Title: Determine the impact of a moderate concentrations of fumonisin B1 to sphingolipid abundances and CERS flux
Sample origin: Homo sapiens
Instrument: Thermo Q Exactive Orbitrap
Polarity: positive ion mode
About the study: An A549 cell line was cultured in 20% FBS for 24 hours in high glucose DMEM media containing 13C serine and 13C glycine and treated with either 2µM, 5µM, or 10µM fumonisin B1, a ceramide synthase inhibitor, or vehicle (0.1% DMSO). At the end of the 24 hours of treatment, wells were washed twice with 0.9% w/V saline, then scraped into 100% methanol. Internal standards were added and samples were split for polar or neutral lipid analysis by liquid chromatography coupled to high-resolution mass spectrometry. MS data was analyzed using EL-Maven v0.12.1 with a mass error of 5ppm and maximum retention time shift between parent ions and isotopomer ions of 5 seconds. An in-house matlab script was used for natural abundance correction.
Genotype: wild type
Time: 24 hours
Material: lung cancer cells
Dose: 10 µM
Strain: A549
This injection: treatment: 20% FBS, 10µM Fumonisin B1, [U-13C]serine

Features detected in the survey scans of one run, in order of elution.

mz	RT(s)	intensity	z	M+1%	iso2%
337.075	349	1.1e6	1	5	14
299.062	349	3.5e5	-	-	-
343.246	349	2.3e5	-	-	-
353.049	349	2.0e5	-	-	-
338.074	349	1.9e5	-	-	-
316.093	349	1.5e5	-	-	-
285.290	350	1.6e6	1	16	-
315.093	350	8.7e5	1	6	11
224.063	350	4.9e5	-	-	-
298.082	350	4.8e5	-	-	-
283.121	350	3.0e5	-	-	-
367.285	350	2.0e5	-	-	-
341.109	350	1.3e5	-	-	-
313.078	350	1.2e5	-	-	-
333.119	350	2.2e5	-	-	-
348.238	351	1.8e5	-	-	-
271.169	351	6.9e5	1	19	-
339.217	351	4.8e5	1	22	-
304.300	352	1.3e6	1	22	-
343.132	352	4.0e5	1	16	-
287.201	352	1.3e5	-	-	-
321.150	353	7.9e5	1	16	6
277.238	353	5.4e5	1	15	-
294.264	353	4.8e5	1	17	-
279.196	353	2.6e5	1	17	-
299.219	353	1.6e5	-	-	-
353.269	353	1.3e5	-	-	-
313.238	355	2.7e5	-	-	-
291.196	356	6.6e5	1	19	-
331.189	356	6.5e5	1	15	-
313.274	356	3.3e5	1	17	-
290.269	356	2.4e5	1	14	-
305.175	356	2.1e5	-	-	-
309.279	356	1.9e5	1	19	-
267.232	356	1.9e5	-	-	-
221.118	357	5.3e5	1	12	-
253.144	357	4.6e5	1	13	-
358.295	357	1.7e5	1	24	-
294.207	357	1.5e5	-	-	-
238.144	357	1.5e5	-	-	-
412.309	357	1.2e5	2	46	-
277.180	357	5.8e5	1	20	-
299.162	357	4.4e5	-	-	-
281.175	358	1.3e5	-	-	-
355.285	359	7.1e5	1	23	-
372.311	359	5.4e5	1	22	-
328.216	359	2.1e5	-	-	-
377.267	359	1.8e5	1	23	-
248.259	359	1.5e5	-	-	-
369.300	360	4.1e5	1	20	-
329.154	360	1.2e6	1	23	-
718.532	360	4.7e5	1	35	8
445.314	360	1.9e5	-	-	-
391.282	360	1.5e5	1	22	-
360.275	360	1.3e5	-	-	-
379.306	361	2.5e5	1	22	-
343.154	361	1.3e5	1	27	-
675.509	362	2.0e5	1	23	-
323.222	362	1.9e5	1	22	-
235.170	363	1.8e5	1	16	-
383.315	363	1.6e5	-	-	-
674.506	364	5.9e5	-	-	-
397.336	364	5.3e5	-	-	-
401.288	364	3.1e5	-	-	-
325.274	364	1.4e5	-	-	-
372.242	364	1.6e5	-	-	-
292.285	364	1.5e5	-	-	-
269.248	365	1.0e6	1	18	-
548.347	365	1.2e5	-	-	-
630.480	366	7.1e5	1	31	6
357.262	366	3.8e5	1	15	-
460.294	366	3.7e5	1	18	-
416.268	366	3.5e5	1	14	-
504.321	366	2.6e5	1	18	-
336.311	366	2.3e5	1	19	-
380.337	366	1.3e5	-	-	-
335.279	366	8.3e5	1	18	-
288.254	366	5.9e5	1	17	-
321.240	366	1.9e5	1	23	-
310.235	366	1.4e5	-	-	-
407.197	367	3.0e5	1	25	-
327.175	367	2.7e5	1	25	-
390.170	367	1.5e5	1	24	-
586.453	368	5.0e5	1	30	6
337.274	368	2.6e5	1	22	-
345.185	368	2.1e5	1	25	-
233.211	368	1.2e5	-	-	-
299.258	369	4.9e5	1	22	-
308.280	370	8.0e5	1	15	-
291.253	370	7.0e5	1	17	-
395.223	370	1.2e5	-	-	-
357.147	370	5.0e5	1	19	-
271.227	371	2.3e5	1	16	-
253.216	371	1.2e5	-	-	-
335.165	371	1.4e6	1	18	4
283.263	372	2.9e5	1	18	-
542.427	372	4.5e5	1	28	-
249.185	373	3.9e5	1	16	-
247.227	373	3.3e5	-	-	-
272.259	373	3.0e5	1	15	-
